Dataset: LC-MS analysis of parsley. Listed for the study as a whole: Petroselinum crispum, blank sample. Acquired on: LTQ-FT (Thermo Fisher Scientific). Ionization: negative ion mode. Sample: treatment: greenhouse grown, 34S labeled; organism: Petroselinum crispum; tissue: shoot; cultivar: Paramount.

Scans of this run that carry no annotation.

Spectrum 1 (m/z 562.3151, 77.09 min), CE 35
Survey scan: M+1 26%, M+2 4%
502.3416:1.00
431.2432:0.02
269.1509:0.10

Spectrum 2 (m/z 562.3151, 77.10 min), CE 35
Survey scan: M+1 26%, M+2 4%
545.2615:0.03
503.3081:0.69
502.2528:0.49
443.1809:0.04
431.1257:0.16
311.1657:0.03
270.1128:0.05
269.0745:1.00

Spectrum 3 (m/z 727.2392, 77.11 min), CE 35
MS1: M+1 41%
552.2232:0.75
551.1857:0.56
537.3149:0.31
533.0965:0.15
519.2479:0.29
502.3691:1.00
501.4218:0.35
372.3248:0.14
353.0790:0.18
305.9321:0.30

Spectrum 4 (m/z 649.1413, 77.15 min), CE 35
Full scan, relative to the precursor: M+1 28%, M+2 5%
631.1362:0.06
607.2415:0.03
605.1202:1.00
602.2392:0.03
589.2197:0.03
584.8449:0.03

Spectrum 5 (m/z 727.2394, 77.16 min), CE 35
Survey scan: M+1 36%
710.1739:0.38
683.4373:0.36
552.2952:0.68
551.1702:0.80
519.1510:0.25
516.1304:0.27
502.2191:1.00
501.1856:0.89
371.0928:0.28
367.3068:0.32

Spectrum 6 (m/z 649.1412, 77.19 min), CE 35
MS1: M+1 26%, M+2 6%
631.3620:0.05
630.6385:0.02
613.6793:0.03
607.1429:0.03
605.2704:1.00
588.3264:0.02
539.3696:0.02
373.0546:0.05
199.1929:0.03
190.9394:0.03

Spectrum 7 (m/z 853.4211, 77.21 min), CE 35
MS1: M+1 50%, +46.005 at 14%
835.1577:1.00
817.5936:0.67
809.5156:0.30
808.5793:0.27
791.0922:0.33
785.3223:0.42
775.5910:0.44
773.3673:0.43
735.2820:0.64
709.6182:0.25

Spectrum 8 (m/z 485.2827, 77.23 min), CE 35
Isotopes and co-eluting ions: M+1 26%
471.3649:0.08
470.3286:0.61
469.2799:1.00
430.2898:0.07
429.3256:0.35
428.2946:0.20
422.3568:0.12
421.3917:0.47
280.1959:0.47
256.2924:0.09

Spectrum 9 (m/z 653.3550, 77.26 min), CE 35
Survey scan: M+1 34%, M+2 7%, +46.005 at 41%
635.3870:1.00
609.3777:0.08
593.2484:0.03
583.3336:0.03
447.3400:0.03
417.3691:0.12
399.2927:0.09
355.3229:0.07
311.0798:0.02
211.1829:0.03

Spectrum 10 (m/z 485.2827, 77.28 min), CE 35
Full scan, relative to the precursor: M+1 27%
471.3966:0.08
470.2694:0.60
469.3475:1.00
455.3175:0.08
429.3117:0.31
428.3585:0.24
422.3831:0.11
421.4037:0.47
280.1659:0.47
256.2763:0.08

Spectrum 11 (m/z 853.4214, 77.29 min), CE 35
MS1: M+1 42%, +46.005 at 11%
835.5469:1.00
834.8433:0.53
809.5543:0.33
805.5435:0.34
775.3787:0.63
773.5865:0.63
749.2961:0.54
735.3519:0.68
717.4475:0.52
447.3516:0.28

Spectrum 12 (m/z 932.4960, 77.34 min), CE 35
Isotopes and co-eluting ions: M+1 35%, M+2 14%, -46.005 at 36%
914.4402:0.81
888.3836:0.16
871.5745:0.11
845.4307:0.72
827.3638:1.00
811.7422:0.13
799.9167:0.11
545.4527:0.16
327.3699:0.31
309.2173:0.18
